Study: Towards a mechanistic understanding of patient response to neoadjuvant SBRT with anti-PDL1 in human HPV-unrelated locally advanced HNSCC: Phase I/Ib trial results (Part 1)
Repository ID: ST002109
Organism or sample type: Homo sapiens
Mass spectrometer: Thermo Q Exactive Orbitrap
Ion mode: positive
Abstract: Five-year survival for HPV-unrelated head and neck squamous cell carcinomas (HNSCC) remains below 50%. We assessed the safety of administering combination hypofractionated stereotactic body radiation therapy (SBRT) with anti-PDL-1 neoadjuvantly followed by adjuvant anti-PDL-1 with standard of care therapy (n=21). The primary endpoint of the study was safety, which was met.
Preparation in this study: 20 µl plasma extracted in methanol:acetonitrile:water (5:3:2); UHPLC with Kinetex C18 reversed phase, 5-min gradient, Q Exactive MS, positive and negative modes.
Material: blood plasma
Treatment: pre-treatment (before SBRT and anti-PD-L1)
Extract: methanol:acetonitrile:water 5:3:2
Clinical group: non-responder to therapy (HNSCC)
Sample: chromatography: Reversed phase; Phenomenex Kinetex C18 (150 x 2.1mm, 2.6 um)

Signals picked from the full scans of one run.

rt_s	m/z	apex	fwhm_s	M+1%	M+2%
253	154.123	3.6e4	2	-	-
253	91.028	5.0e4	6	-	-
254	175.511	3.7e4	3	-	-
254	175.514	5.0e4	7	-	-
254	203.102	4.6e4	8	-	-
254	137.059	4.5e4	8	-	-
254	124.956	3.9e4	2	-	-
254	165.102	3.0e4	7	-	-
254	166.528	3.9e4	2	-	-
254	82.015	3.7e4	3	-	-
254	190.107	3.6e4	3	-	-
254	224.128	3.5e4	7	-	-
254	172.170	2.9e4	5	-	-
255	290.308	2.0e5	5	-	-
255	88.040	1.9e5	3	-	-
255	295.927	1.9e5	3	-	-
255	623.135	1.3e5	20	-	-
255	293.232	8.8e4	8	-	-
255	378.041	6.6e4	13	-	-
255	629.105	6.2e4	26	-	-
255	123.092	3.9e4	5	-	-
255	196.993	3.8e4	5	-	-
255	144.138	3.7e4	2	-	-
255	165.091	3.4e4	3	-	-
255	195.138	3.1e4	3	-	-
255	613.112	3.0e4	2	-	-
255	292.959	8.7e4	3	-	-
255	295.935	7.4e4	4	-	-
255	94.547	7.2e4	11	-	-
255	113.108	5.3e4	14	-	-
255	216.123	5.1e4	11	-	-
255	185.092	5.0e4	8	-	-
255	178.086	4.8e4	3	-	-
255	71.061	4.6e4	5	-	-
255	184.097	4.6e4	13	-	-
255	102.014	3.9e4	7	-	-
255	124.041	3.7e4	4	-	-
255	117.074	3.7e4	4	-	-
255	103.059	4.3e4	8	-	-
255	140.034	3.6e4	3	-	-
255	183.065	2.7e4	2	-	-
256	119.014	3.7e4	5	-	-
256	85.048	4.7e4	11	-	-
256	333.050	4.6e4	10	-	-
256	141.055	4.3e4	2	-	-
256	158.986	3.8e4	6	-	-
256	176.071	3.4e4	5	-	-
256	111.081	3.4e4	2	-	-
256	152.082	2.9e4	5	-	-
257	157.097	3.7e4	6	-	-
257	146.060	3.3e4	17	-	-
257	124.059	3.2e4	12	-	-
257	83.537	3.2e4	1	-	-
257	287.149	2.9e4	2	-	-
257	332.056	6.5e4	18	-	-
257	218.138	4.6e4	10	-	-
257	112.067	4.4e4	12	-	-
257	156.042	4.3e4	8	-	-
257	111.067	3.8e4	4	-	-
257	171.138	3.7e4	2	-	-
257	141.102	3.4e4	6	-	-
257	174.514	3.2e4	3	-	-
257	521.137	3.1e4	6	-	-
257	199.029	1.0e5	22	-	-
257	178.085	5.8e4	8	-	-
257	355.025	5.0e4	4	-	-
257	202.107	5.0e4	8	-	-
257	174.128	4.8e4	13	-	-
257	658.222	4.7e4	3	-	-
257	129.074	4.4e4	19	-	-
257	168.016	4.3e4	6	-	-
257	382.990	4.1e4	3	-	-
257	354.012	3.7e4	7	-	-
257	195.138	3.5e4	10	-	-
257	212.092	3.5e4	2	-	-
257	80.025	3.5e4	4	-	-
257	300.024	3.0e4	3	-	-
257	154.061	2.7e4	3	-	-
258	140.070	1.1e5	24	-	-
258	98.014	4.9e4	22	-	-
258	113.024	4.4e4	7	-	-
258	131.534	3.5e4	4	-	-
258	154.123	4.0e4	8	-	-
258	704.211	3.5e4	4	-	-
258	137.096	3.1e4	4	-	-
258	173.514	4.5e4	7	-	-
259	290.301	7.8e4	7	-	-
259	99.081	2.8e4	3	-	-
259	146.118	1.2e5	4	-	-
259	142.123	9.7e4	10	-	-
259	292.965	6.7e4	3	-	-
259	127.075	5.7e4	9	-	-
259	151.087	4.4e4	16	-	-
259	102.533	4.1e4	4	-	-
259	642.108	3.7e4	4	-	-
259	194.118	3.7e4	13	-	-
259	125.043	3.0e4	6	-	-
259	190.107	4.9e4	13	-	-
259	370.999	3.1e4	4	-	-
260	116.043	3.4e4	4	-	-
260	208.097	2.7e4	4	-	-
260	124.040	2.6e5	2	-	-
260	150.055	3.6e4	2	-	-
260	594.157	3.6e4	4	-	-
261	115.087	6.2e4	25	-	-
261	164.070	5.3e4	18	-	-
261	145.040	4.5e4	4	-	-
261	127.058	3.8e4	23	-	-
261	183.065	3.4e4	5	-	-
261	181.097	2.8e4	6	-	-
261	140.070	1.1e5	5	-	-
262	634.104	4.4e4	8	-	-
262	196.154	4.0e4	13	-	-
262	141.055	3.3e4	8	-	-
262	538.163	3.2e4	2	-	-
262	141.102	3.2e4	1	-	-
262	150.091	2.9e4	3	-	-
262	257.074	1.4e5	19	-	-
262	382.990	4.1e4	19	-	-
262	148.097	3.4e4	2	-	-
262	182.117	3.4e4	5	-	-
262	128.046	3.3e4	1	-	-
262	216.123	3.2e4	8	-	-
263	352.015	3.3e4	4	-	-
263	209.092	2.9e4	2	-	-
263	228.232	2.9e4	5	-	-
263	153.033	4.6e4	16	-	-
263	73.066	3.4e4	7	-	-
263	132.068	3.4e4	4	-	-
263	203.066	3.4e4	4	-	-
263	345.018	3.2e4	2	-	-
263	156.077	3.1e4	11	-	-
263	297.243	3.1e4	3	-	-
264	629.152	5.1e4	4	-	-
264	607.170	4.5e4	7	-	-
264	281.247	3.2e4	11	-	-
264	100.033	2.9e4	2	-	-
264	256.263	2.8e4	2	-	-
264	147.065	2.8e4	9	-	-
265	207.033	4.3e4	1	-	-
265	174.128	3.6e4	7	-	-
265	537.166	9.3e4	3	37	-
265	584.205	7.3e4	3	-	-
265	307.113	6.5e4	25	-	-
265	350.015	6.1e4	27	-	-
265	658.223	5.8e4	8	-	-
265	147.113	4.3e4	6	-	-
265	97.065	4.2e4	4	-	-
265	224.067	3.9e4	9	-	-
265	166.528	3.8e4	7	-	-
265	704.211	3.8e4	6	-	-
265	135.117	3.7e4	25	-	-
265	268.979	3.6e4	18	-	-
265	357.066	3.6e4	5	-	-
265	462.146	3.6e4	33	-	-
265	730.243	3.5e4	5	-	-
265	202.107	3.4e4	6	-	-
265	253.216	3.3e4	1	-	-
265	150.027	3.3e4	8	-	-
265	149.060	3.2e4	2	-	-
265	329.030	3.1e4	3	-	-
265	224.128	2.9e4	5	-	-
265	120.066	2.5e4	2	-	-
266	127.075	6.1e4	1	-	-
266	594.157	4.1e4	23	-	-
266	357.008	3.9e4	8	-	-
266	118.065	3.5e4	20	-	-
266	83.038	3.4e4	15	-	-
266	120.081	3.0e4	1	-	-
266	198.112	2.9e4	7	-	-
266	211.169	2.4e4	3	-	-
266	290.306	6.5e4	6	-	-
266	140.071	1.1e5	9	-	-
266	85.048	3.5e4	3	-	-
266	129.074	3.3e4	4	-	-
266	333.051	3.1e4	3	-	-
267	295.931	5.8e4	6	-	-
267	186.112	3.3e4	5	-	-
267	148.097	2.9e4	4	-	-
267	131.070	2.3e4	2	-	-
267	198.992	3.6e4	15	-	-
267	447.099	3.0e4	6	-	-
267	75.101	3.0e4	5	-	-
267	148.088	2.1e4	3	-	-
268	357.066	3.3e4	8	-	-
268	107.086	3.3e4	19	-	-
268	112.067	2.8e4	5	-	-
268	391.109	2.8e4	4	-	-
268	146.060	2.6e4	4	-	-
268	233.138	2.5e4	7	-	-
268	145.041	2.4e4	4	-	-
268	151.050	2.3e4	3	-	-
268	235.133	3.1e4	6	-	-
268	99.014	3.0e4	11	-	-
268	173.079	2.5e4	4	-	-
268	172.170	3.2e4	6	-	-
269	182.962	3.8e4	8	-	-
269	370.999	3.0e4	3	-	-
269	359.006	3.0e4	4	-	-
269	168.123	2.5e4	3	-	-
269	127.075	4.4e4	4	-	-
270	150.055	2.6e4	2	-	-
270	141.102	3.1e4	4	-	-
270	183.065	2.4e4	4	-	-
270	290.309	4.0e4	3	-	-
270	69.071	2.6e4	14	-	-
271	293.007	3.5e4	7	-	-
271	133.069	2.8e4	4	-	-
271	281.247	2.5e4	3	-	-
271	225.185	2.4e4	3	-	-
271	297.243	3.1e4	19	-	-
271	124.059	2.8e4	2	-	-
271	103.087	2.6e4	3	-	-
272	374.099	3.5e4	4	-	-
272	269.247	2.9e4	7	-	-
272	211.169	2.3e4	4	-	-
272	100.012	3.2e4	4	-	-
272	607.170	2.6e4	6	-	-
272	129.091	2.3e4	5	-	-
273	190.107	2.9e4	2	-	-
273	113.096	2.6e4	7	-	-
273	141.983	3.7e4	7	-	-
273	203.102	3.7e4	16	-	-
273	331.283	3.6e4	14	-	-
273	157.097	2.9e4	3	-	-
273	131.070	2.7e4	4	-	-
273	174.128	2.6e4	3	-	-
273	95.061	2.4e4	3	-	-
273	179.143	2.3e4	4	-	-
273	169.097	2.5e4	5	-	-
274	290.313	3.3e4	2	-	-
274	129.102	2.6e4	2	-	-
274	73.029	2.5e4	4	-	-
274	355.012	8.3e4	20	-	-
274	175.533	4.5e4	4	-	-
274	371.000	3.6e4	3	-	-
274	133.050	3.1e4	7	-	-
274	153.033	3.0e4	7	-	-
274	333.051	3.0e4	7	-	-
274	188.092	2.6e4	9	-	-
274	150.091	2.3e4	2	-	-
274	75.101	2.6e4	3	-	-
274	112.067	2.6e4	3	-	-
274	174.034	2.2e4	4	-	-
275	180.087	2.2e4	2	-	-
275	87.081	4.0e4	32	-	-
275	612.182	3.1e4	10	-	-
275	147.065	2.9e4	5	-	-
275	201.076	2.9e4	2	-	-
275	133.069	2.5e4	3	-	-
276	290.307	6.7e4	7	-	-
276	295.928	6.3e4	4	-	-
276	97.065	2.7e4	7	-	-
276	127.075	6.7e4	4	-	-
276	70.041	3.1e4	8	-	-
277	538.145	2.9e4	7	-	-
277	133.101	2.8e4	20	-	-
277	207.033	2.4e4	2	-	-
278	89.072	2.9e4	9	-	-
278	116.972	2.0e4	3	-	-
278	269.247	3.1e4	2	-	-
278	146.060	2.9e4	15	-	-
278	120.081	2.8e4	6	-	-
278	75.101	2.8e4	3	-	-
278	174.034	2.6e4	2	-	-
278	99.092	2.6e4	2	-	-
278	127.075	6.5e4	7	-	-
278	360.151	2.6e4	8	-	-
278	120.066	2.6e4	10	-	-
279	185.117	3.6e4	15	-	-
279	218.138	3.2e4	6	-	-
279	85.048	3.5e4	9	-	-
279	71.030	3.3e4	3	-	-
279	235.133	3.1e4	4	-	-
279	145.041	3.0e4	10	-	-
279	353.026	3.0e4	20	-	-
279	180.087	2.8e4	3	-	-
279	253.216	2.7e4	13	-	-
279	117.960	2.6e4	5	-	-
279	331.283	2.5e4	2	-	-
279	109.065	2.5e4	5	-	-
279	140.070	9.1e4	4	-	-
279	357.066	2.8e4	5	-	-
279	125.043	2.8e4	6	-	-
279	98.014	2.6e4	3	-	-
280	150.027	2.7e4	9	-	-
280	70.041	2.5e4	7	-	-
281	182.117	3.1e4	3	-	-
281	88.113	3.0e4	5	-	-
281	171.993	3.0e4	2	-	-
281	202.107	2.9e4	9	-	-
282	154.123	3.4e4	22	-	-
282	216.123	3.2e4	11	-	-
282	134.060	2.8e4	6	-	-
282	141.102	4.2e4	22	-	-
282	332.119	3.4e4	15	-	-
282	146.045	3.3e4	5	-	-
282	161.969	3.0e4	3	-	-
282	188.128	2.5e4	3	-	-
283	81.034	3.5e4	14	-	-
283	182.962	3.0e4	10	-	-
283	129.091	2.8e4	8	-	-
283	132.004	2.6e4	6	-	-
283	521.137	2.7e4	3	-	-
283	131.930	2.4e4	3	-	-
283	373.016	3.0e4	3	-	-
283	121.040	2.3e4	3	-	-
283	125.024	2.3e4	2	-	-
284	127.075	5.4e4	2	-	-
284	393.002	3.5e4	26	-	-
284	109.522	3.1e4	5	-	-
284	352.015	2.7e4	7	-	-
284	125.003	2.1e4	4	-	-
284	253.216	2.1e4	3	-	-
285	185.117	3.0e4	4	-	-
286	69.071	2.5e4	2	-	-
286	208.097	2.3e4	4	-	-
286	181.097	2.4e4	2	-	-
287	127.075	6.4e4	3	-	-
287	98.014	2.9e4	5	-	-
287	97.065	2.7e4	7	-	-
287	131.070	2.7e4	10	-	-
287	358.021	5.2e4	24	-	-
287	76.077	3.5e4	11	-	-
287	201.076	3.5e4	7	-	-
287	382.990	3.3e4	10	-	-
287	171.076	3.0e4	8	-	-
287	131.090	3.0e4	3	-	-
287	290.305	2.9e4	3	-	-
287	165.102	2.9e4	8	-	-
287	185.081	2.9e4	8	-	-
287	295.931	2.9e4	3	-	-
287	112.062	2.8e4	7	-	-
287	71.030	2.8e4	2	-	-
287	202.029	2.8e4	3	-	-
287	116.043	2.7e4	12	-	-
287	75.101	2.6e4	3	-	-
287	174.076	2.4e4	4	-	-
287	165.066	2.3e4	6	-	-
288	103.087	3.1e4	17	-	-
288	159.065	2.9e4	10	-	-
288	237.096	2.8e4	3	-	-
288	152.036	2.8e4	9	-	-
288	99.092	2.6e4	9	-	-
288	374.098	2.2e4	6	-	-
288	88.113	3.7e4	10	-	-
288	95.061	2.8e4	8	-	-
288	129.102	2.7e4	9	-	-
288	165.983	2.3e4	3	-	-
290	186.112	2.7e4	3	-	-
290	94.547	2.9e4	4	-	-
290	373.016	2.8e4	4	-	-
290	69.071	2.8e4	5	-	-
290	118.065	2.6e4	5	-	-
291	125.003	3.0e4	3	-	-
291	182.117	2.9e4	6	-	-
291	152.995	2.6e4	14	-	-
291	109.065	2.6e4	7	-	-
291	162.112	2.4e4	5	-	-
291	538.145	4.2e4	8	-	-
291	658.224	3.5e4	13	-	-
291	148.977	2.7e4	3	-	-
291	357.066	2.6e4	4	-	-
292	100.012	3.7e4	11	-	-
292	182.962	2.9e4	5	-	-
292	297.243	2.8e4	9	-	-
292	216.123	2.7e4	4	-	-
292	148.097	2.6e4	9	-	-
292	179.107	2.5e4	7	-	-
292	730.244	2.9e4	4	-	-
292	241.104	2.9e4	9	-	-
292	447.099	2.8e4	5	-	-
292	150.027	2.6e4	9	-	-
292	129.091	2.5e4	6	-	-
292	70.041	2.5e4	6	-	-
293	132.004	3.1e4	3	-	-
293	233.138	2.9e4	10	-	-
293	120.081	2.7e4	10	-	-
293	253.216	2.4e4	8	-	-
293	152.082	2.3e4	2	-	-
293	106.050	2.4e4	5	-	-
294	165.983	2.2e4	3	-	-
294	134.060	2.4e4	3	-	-
295	208.097	2.2e4	2	-	-
295	331.284	3.3e4	10	-	-
297	215.016	2.2e4	4	-	-
297	225.185	2.4e4	3	-	-
298	69.071	2.6e4	4	-	-
299	168.016	2.4e4	2	-	-
